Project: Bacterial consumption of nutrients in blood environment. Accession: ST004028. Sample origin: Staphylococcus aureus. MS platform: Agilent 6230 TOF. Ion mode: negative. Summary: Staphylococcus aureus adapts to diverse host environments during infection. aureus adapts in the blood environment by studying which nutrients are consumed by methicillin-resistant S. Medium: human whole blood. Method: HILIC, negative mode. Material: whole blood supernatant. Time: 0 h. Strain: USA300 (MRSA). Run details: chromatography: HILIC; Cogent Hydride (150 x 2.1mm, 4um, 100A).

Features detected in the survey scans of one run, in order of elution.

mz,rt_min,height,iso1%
223.038,2.53,8.1e3,-
180.838,2.53,7.9e3,-
657.856,2.53,7.5e3,-
201.038,2.53,7.5e3,-
622.269,2.53,7.1e3,-
849.339,2.53,7.1e3,-
471.130,2.53,6.8e3,-
517.196,2.53,6.5e3,-
623.268,2.53,6.2e3,-
501.144,2.55,2.4e4,-
442.018,2.55,2.1e4,-
441.100,2.55,2.0e4,-
411.135,2.55,1.9e4,-
133.944,2.55,1.8e4,-
156.996,2.55,1.8e4,-
785.516,2.55,1.5e4,65
390.871,2.55,1.4e4,-
598.252,2.55,1.3e4,48
212.960,2.55,1.3e4,-
477.213,2.55,1.3e4,-
683.324,2.55,1.2e4,-
154.924,2.55,1.1e4,-
519.228,2.55,1.1e4,-
515.162,2.55,9.9e3,-
192.943,2.55,9.4e3,-
200.095,2.55,9.3e3,-
498.300,2.55,9.3e3,-
461.900,2.55,7.9e3,-
126.994,2.55,7.8e3,-
559.877,2.55,7.6e3,-
498.116,2.55,7.3e3,-
214.922,2.55,6.5e3,-
499.145,2.55,6.5e3,-
94.980,2.55,6.3e3,-
197.885,2.55,6.2e3,-
771.500,2.56,1.9e4,58
500.275,2.56,1.5e4,-
480.305,2.56,1.4e4,-
576.265,2.56,1.1e4,-
111.849,2.56,8.9e3,-
735.451,2.56,8.3e3,-
236.038,2.56,7.9e3,-
312.060,2.56,7.8e3,-
126.990,2.56,7.4e3,-
202.092,2.56,6.6e3,-
504.169,2.56,6.4e3,-
531.218,2.56,6.3e3,-
173.011,2.58,1.1e4,-
670.310,2.58,1.1e4,-
526.258,2.58,9.8e3,-
1025.664,2.58,9.1e3,74
757.487,2.58,8.2e3,-
277.047,2.58,7.6e3,-
586.916,2.58,7.5e3,-
418.074,2.58,6.2e3,-
611.268,2.60,1.4e4,53
613.953,2.60,7.2e3,-
390.958,2.60,6.8e3,-
252.053,2.60,6.6e3,-
325.082,2.61,9.4e3,-
689.952,2.61,8.5e3,-
493.994,2.63,2.9e4,-
339.097,2.63,2.2e4,-
591.972,2.63,1.7e4,-
223.984,2.63,1.6e4,-
368.980,2.63,1.6e4,-
716.987,2.63,1.2e4,-
515.976,2.63,7.6e3,-
628.180,2.63,6.8e3,-
605.315,2.63,6.8e3,-
450.197,2.65,3.3e4,-
619.009,2.65,2.5e4,-
422.164,2.65,1.5e4,-
601.210,2.65,1.4e4,-
695.003,2.65,1.3e4,-
464.212,2.65,1.2e4,-
469.111,2.65,1.2e4,-
603.298,2.65,1.0e4,-
569.990,2.65,9.2e3,-
640.990,2.65,8.6e3,-
345.091,2.65,8.2e3,-
297.973,2.65,7.8e3,-
635.042,2.65,7.7e3,-
286.979,2.65,7.6e3,-
187.003,2.66,3.1e4,-
744.022,2.66,1.5e4,-
869.038,2.66,1.1e4,-
842.001,2.66,9.4e3,-
352.091,2.66,8.1e3,-
945.034,2.66,7.2e3,-
543.014,2.66,7.0e3,-
766.009,2.66,6.8e3,-
335.099,2.66,6.7e3,-
994.056,2.66,6.4e3,-
246.063,2.66,6.3e3,-
624.064,2.68,3.5e4,22
749.078,2.68,2.9e4,22
521.029,2.68,2.4e4,-
847.056,2.68,1.8e4,-
646.046,2.68,1.7e4,-
79.957,2.68,1.6e4,-
874.094,2.68,1.6e4,29
820.020,2.68,1.3e4,-
771.061,2.68,1.2e4,-
235.996,2.68,1.1e4,-
896.075,2.68,8.1e3,-
299.969,2.68,7.8e3,-
972.071,2.68,7.5e3,-
111.944,2.68,7.2e3,-
304.069,2.70,3.2e4,-
722.041,2.70,2.6e4,23
225.057,2.70,2.5e4,-
1053.875,2.70,1.8e4,-
966.168,2.70,1.5e4,-
396.018,2.70,1.2e4,-
1064.158,2.70,1.1e4,-
999.111,2.70,8.9e3,-
1045.014,2.70,8.4e3,61
988.161,2.70,7.9e3,-
1091.195,2.70,7.4e3,-
436.181,2.71,3.6e4,-
841.166,2.71,3.4e4,26
863.147,2.71,1.4e4,35
738.135,2.71,1.3e4,34
939.144,2.71,1.1e4,38
716.157,2.71,8.4e3,-
1086.141,2.71,7.4e3,-
293.050,2.71,7.4e3,-
814.130,2.73,1.6e4,32
601.285,2.73,1.6e4,42
961.122,2.73,8.9e3,-
836.111,2.75,1.3e4,-
84.976,2.75,1.1e4,-
858.087,2.75,6.6e3,-
711.096,2.76,1.4e4,-
733.077,2.76,9.2e3,-
629.095,2.76,8.2e3,-
577.282,2.76,7.8e3,-
934.085,2.76,7.2e3,-
534.137,2.76,6.7e3,-
671.075,2.76,6.4e3,-
455.103,2.78,3.6e4,18
586.082,2.78,2.7e4,-
549.131,2.78,1.1e4,-
181.967,2.78,1.1e4,-
809.070,2.78,9.9e3,-
459.047,2.78,9.7e3,-
526.086,2.78,9.5e3,-
831.054,2.78,6.8e3,-
456.113,2.78,6.7e3,-
363.107,2.80,2.3e4,-
524.082,2.80,2.2e4,-
684.059,2.80,1.5e4,-
611.252,2.80,1.3e4,-
818.393,2.80,1.1e4,54
258.071,2.80,1.0e4,-
551.138,2.80,7.9e3,-
928.197,2.80,7.7e3,-
644.040,2.80,7.1e3,-
648.269,2.80,6.4e3,-
719.201,2.81,3.5e4,29
587.158,2.81,1.8e4,-
445.076,2.81,1.7e4,-
476.110,2.81,1.6e4,-
781.200,2.81,1.6e4,37
365.100,2.81,1.3e4,-
782.035,2.81,9.2e3,-
839.161,2.81,8.7e3,-
686.161,2.81,8.5e3,-
794.392,2.81,8.0e3,-
706.040,2.81,8.0e3,-
804.017,2.81,7.0e3,-
365.103,2.83,1.3e4,-
486.181,2.83,8.7e3,-
901.158,2.83,8.1e3,-
521.198,2.83,7.4e3,-
138.973,2.83,6.5e3,-
497.044,2.85,2.6e4,-
435.045,2.85,2.1e4,-
657.019,2.85,1.9e4,-
411.126,2.85,8.2e3,-
442.019,2.85,6.8e3,-
651.288,2.85,6.4e3,-
777.156,2.85,6.3e3,-
559.045,2.86,2.5e4,-
349.093,2.86,1.3e4,-
679.003,2.86,9.2e3,-
351.087,2.86,9.1e3,-
436.280,2.86,8.5e3,-
617.005,2.86,8.3e3,-
555.003,2.86,8.0e3,-
776.980,2.86,7.4e3,-
756.348,2.86,7.4e3,-
367.122,2.86,7.1e3,-
820.410,2.86,7.1e3,-
431.129,2.86,6.7e3,-
542.152,2.86,6.7e3,-
612.254,2.86,6.6e3,-
480.150,2.88,1.7e4,32
154.967,2.88,1.4e4,-
